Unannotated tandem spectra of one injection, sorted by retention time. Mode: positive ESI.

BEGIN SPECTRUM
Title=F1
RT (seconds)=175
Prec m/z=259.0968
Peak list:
  {234.9498, 100%}
  {229.0492, 68%}
  {252.9477, 64%}
  {244.0664, 43%}
  {205.0517, 36%}
  {230.0504, 31%}
  {217.0827, 25%}
  {227.0713, 24%}
  {160.0758, 23%}
  {243.0216, 23%}
END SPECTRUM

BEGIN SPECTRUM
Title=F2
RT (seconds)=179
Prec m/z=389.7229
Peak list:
  {389.7234, 100%}
  {375.7256, 21%}
  {340.2020, 14%}
  {185.1086, 12%}
  {254.1626, 8%}
  {381.2065, 8%}
  {267.0892, 8%}
  {354.2065, 8%}
  {169.0962, 6%}
  {255.1674, 5%}
END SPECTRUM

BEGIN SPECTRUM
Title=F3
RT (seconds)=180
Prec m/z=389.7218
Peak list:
  {389.7210, 100%}
  {375.7257, 27%}
  {165.0895, 18%}
  {376.2279, 14%}
  {354.2010, 11%}
  {86.0968, 10%}
  {354.7040, 10%}
  {159.0854, 9%}
  {367.0883, 9%}
  {137.0592, 9%}
END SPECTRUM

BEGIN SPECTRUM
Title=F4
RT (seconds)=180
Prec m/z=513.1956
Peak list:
  {513.1960, 100%}
  {427.1575, 46%}
  {428.1647, 20%}
  {409.1497, 10%}
  {133.0257, 6%}
  {249.0813, 6%}
  {417.0989, 6%}
  {247.1317, 5%}
  {453.1446, 5%}
  {265.1090, 5%}
END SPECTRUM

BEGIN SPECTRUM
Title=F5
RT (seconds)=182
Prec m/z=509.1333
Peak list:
  {509.1325, 100%}
  {207.0646, 62%}
  {494.1745, 39%}
  {175.0364, 29%}
  {165.0948, 17%}
  {377.0534, 16%}
  {503.0908, 15%}
  {395.0676, 14%}
  {500.1339, 13%}
  {281.0821, 10%}
END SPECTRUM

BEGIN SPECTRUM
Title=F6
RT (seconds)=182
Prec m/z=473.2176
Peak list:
  {473.2192, 100%}
  {161.0569, 23%}
  {427.2187, 16%}
  {134.0582, 15%}
  {455.2148, 12%}
  {351.1715, 12%}
  {201.0899, 12%}
  {269.0782, 12%}
  {291.1337, 12%}
  {159.1172, 11%}
END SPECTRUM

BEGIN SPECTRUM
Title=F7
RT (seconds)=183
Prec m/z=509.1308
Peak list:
  {494.1775, 100%}
  {207.0642, 47%}
  {509.1382, 31%}
  {175.0413, 24%}
  {177.0538, 20%}
  {495.1918, 20%}
  {451.1857, 15%}
  {307.1280, 13%}
  {377.0510, 12%}
  {346.0754, 11%}
END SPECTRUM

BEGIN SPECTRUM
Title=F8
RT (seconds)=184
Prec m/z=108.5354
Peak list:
  {96.0089, 100%}
  {105.0152, 79%}
  {88.0235, 45%}
  {86.9879, 42%}
  {82.0126, 28%}
END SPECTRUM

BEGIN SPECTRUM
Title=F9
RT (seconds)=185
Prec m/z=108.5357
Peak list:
  {98.5128, 100%}
  {96.0092, 20%}
  {89.5073, 11%}
  {96.5129, 11%}
  {87.0016, 9%}
  {97.5145, 4%}
END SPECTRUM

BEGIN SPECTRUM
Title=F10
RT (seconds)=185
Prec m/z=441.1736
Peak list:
  {441.1768, 100%}
  {397.1817, 39%}
  {355.1814, 19%}
  {243.1142, 13%}
  {272.1118, 12%}
  {131.0493, 11%}
  {177.0504, 10%}
  {212.0254, 10%}
  {364.0738, 10%}
  {262.0167, 10%}
END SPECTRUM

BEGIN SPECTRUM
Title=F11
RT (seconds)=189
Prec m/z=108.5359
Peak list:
  {87.0009, 100%}
  {96.0114, 87%}
  {95.9968, 24%}
  {105.0145, 16%}
END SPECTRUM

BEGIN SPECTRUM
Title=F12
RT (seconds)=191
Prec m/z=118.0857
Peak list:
  {118.0857, 100%}
  {104.0363, 11%}
  {78.9888, 8%}
  {76.0225, 7%}
  {96.9935, 5%}
END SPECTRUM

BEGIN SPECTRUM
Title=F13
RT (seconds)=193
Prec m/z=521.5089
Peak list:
  {207.0670, 100%}
  {498.4885, 83%}
  {507.5060, 55%}
  {175.0365, 33%}
  {364.1072, 30%}
  {177.0548, 27%}
  {395.4823, 27%}
  {427.6695, 23%}
  {145.0228, 20%}
  {151.0451, 17%}
END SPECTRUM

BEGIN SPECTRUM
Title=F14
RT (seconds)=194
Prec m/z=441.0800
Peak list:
  {441.0757, 100%}
  {167.0721, 10%}
  {353.0633, 9%}
  {419.1235, 9%}
  {397.1798, 8%}
  {145.0099, 7%}
  {371.9894, 7%}
  {132.0078, 7%}
  {176.0423, 6%}
  {337.1104, 6%}
END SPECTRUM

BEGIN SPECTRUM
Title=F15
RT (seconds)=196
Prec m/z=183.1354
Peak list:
  {183.1357, 100%}
  {159.9714, 51%}
  {177.0499, 29%}
  {172.9659, 18%}
  {113.9675, 17%}
  {142.9828, 16%}
  {179.0491, 14%}
  {141.9603, 13%}
  {133.9780, 11%}
  {135.9872, 11%}
END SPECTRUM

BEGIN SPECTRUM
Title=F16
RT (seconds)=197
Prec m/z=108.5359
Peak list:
  {98.5110, 100%}
  {96.0098, 15%}
  {87.0002, 11%}
  {81.0710, 9%}
END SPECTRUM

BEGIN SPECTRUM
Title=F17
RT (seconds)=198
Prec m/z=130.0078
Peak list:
  {130.0095, 100%}
  {113.9642, 53%}
  {103.0529, 33%}
END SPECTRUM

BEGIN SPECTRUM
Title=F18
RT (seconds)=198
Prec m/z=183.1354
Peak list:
  {183.1353, 100%}
  {141.9561, 54%}
  {97.9681, 25%}
  {159.9706, 15%}
  {129.9975, 12%}
  {179.0412, 12%}
  {117.9534, 12%}
  {178.8114, 11%}
  {179.2150, 11%}
  {143.9960, 10%}
END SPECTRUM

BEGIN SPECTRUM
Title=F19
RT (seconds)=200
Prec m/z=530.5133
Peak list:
  {207.0641, 100%}
  {147.0454, 22%}
  {369.1223, 20%}
  {175.0377, 19%}
  {510.3302, 11%}
  {509.1232, 10%}
  {303.2554, 10%}
  {370.0918, 9%}
  {498.5012, 9%}
  {319.0028, 9%}
END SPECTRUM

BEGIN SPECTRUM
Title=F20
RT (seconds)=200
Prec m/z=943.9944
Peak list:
  {943.9983, 100%}
  {177.0518, 28%}
  {365.0667, 21%}
  {774.2572, 19%}
  {738.2427, 16%}
  {491.9157, 15%}
  {189.0188, 15%}
  {258.1546, 15%}
  {563.1945, 15%}
  {780.8258, 15%}
END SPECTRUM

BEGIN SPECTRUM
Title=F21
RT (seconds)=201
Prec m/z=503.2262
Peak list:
  {503.2269, 100%}
  {441.2240, 23%}
  {383.1825, 21%}
  {161.0602, 17%}
  {95.0459, 14%}
  {459.2383, 13%}
  {201.1668, 13%}
  {327.1983, 12%}
  {369.1364, 12%}
  {453.1845, 12%}
END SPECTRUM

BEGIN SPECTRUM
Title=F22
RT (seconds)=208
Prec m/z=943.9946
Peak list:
  {943.9875, 100%}
  {193.0910, 18%}
  {162.0671, 15%}
  {882.7986, 15%}
  {264.1875, 15%}
  {284.0653, 15%}
  {294.1516, 14%}
  {791.3894, 14%}
  {121.1033, 14%}
  {746.3267, 14%}
END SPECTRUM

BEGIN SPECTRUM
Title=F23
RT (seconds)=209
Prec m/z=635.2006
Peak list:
  {635.2053, 100%}
  {337.1003, 38%}
  {485.1847, 29%}
  {355.1209, 27%}
  {201.0560, 24%}
  {467.1684, 22%}
  {449.1691, 20%}
  {307.0949, 20%}
  {617.1859, 19%}
  {421.1530, 19%}
END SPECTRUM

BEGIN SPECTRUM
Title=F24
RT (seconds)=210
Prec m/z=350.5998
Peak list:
  {315.0804, 100%}
  {325.1057, 78%}
  {281.0687, 54%}
  {177.0066, 38%}
  {272.0668, 35%}
  {324.0876, 30%}
  {179.0218, 29%}
  {221.0324, 23%}
  {337.1117, 21%}
  {262.0573, 21%}
END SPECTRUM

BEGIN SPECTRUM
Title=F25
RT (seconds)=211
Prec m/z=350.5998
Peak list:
  {315.0796, 100%}
  {281.0685, 31%}
  {325.1086, 28%}
  {272.0631, 27%}
  {324.0881, 18%}
  {263.0566, 17%}
  {330.0887, 14%}
  {337.1008, 13%}
  {161.0108, 13%}
  {316.0855, 9%}
END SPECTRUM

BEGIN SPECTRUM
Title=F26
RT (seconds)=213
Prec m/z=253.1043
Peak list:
  {253.1051, 100%}
  {137.0571, 70%}
  {123.0433, 54%}
  {179.0685, 41%}
  {234.9382, 18%}
  {170.9674, 12%}
  {198.9201, 12%}
  {136.0833, 11%}
  {215.9549, 11%}
  {94.0391, 10%}
END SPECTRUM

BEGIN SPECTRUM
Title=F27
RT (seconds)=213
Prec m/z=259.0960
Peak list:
  {259.0945, 100%}
  {252.9516, 40%}
  {234.9487, 19%}
  {205.0491, 12%}
  {201.0553, 12%}
  {217.0431, 11%}
  {198.9182, 11%}
  {227.0691, 10%}
  {230.0534, 10%}
  {202.0252, 8%}
END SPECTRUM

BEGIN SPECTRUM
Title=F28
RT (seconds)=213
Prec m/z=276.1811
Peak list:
  {234.9505, 100%}
  {231.9316, 35%}
  {252.9656, 31%}
  {216.9401, 16%}
  {84.9620, 15%}
  {235.0767, 15%}
  {152.9533, 15%}
  {232.0862, 14%}
  {247.1558, 14%}
  {232.1110, 13%}
END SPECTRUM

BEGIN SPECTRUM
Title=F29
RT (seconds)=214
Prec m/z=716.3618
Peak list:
  {716.3615, 100%}
  {714.3849, 15%}
  {369.1797, 12%}
  {351.1610, 11%}
  {698.3550, 9%}
  {454.2635, 6%}
  {341.1803, 6%}
  {185.0902, 6%}
  {254.1125, 6%}
  {699.3577, 5%}
END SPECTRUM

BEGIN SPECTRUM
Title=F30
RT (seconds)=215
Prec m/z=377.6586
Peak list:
  {377.6580, 100%}
  {368.6538, 18%}
  {369.1542, 11%}
  {353.6504, 8%}
  {362.6534, 6%}
  {354.6617, 6%}
  {363.1534, 4%}
  {355.1493, 3%}
  {298.1170, 3%}
  {341.1629, 3%}
END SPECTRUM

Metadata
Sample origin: Citrus sinensis
Mass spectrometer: maXis 4G
Preparation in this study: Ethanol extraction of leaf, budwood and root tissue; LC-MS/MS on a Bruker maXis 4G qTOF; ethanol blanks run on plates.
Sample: strain: Hamlin scion; material: Budwood; extract: ethanol
Study: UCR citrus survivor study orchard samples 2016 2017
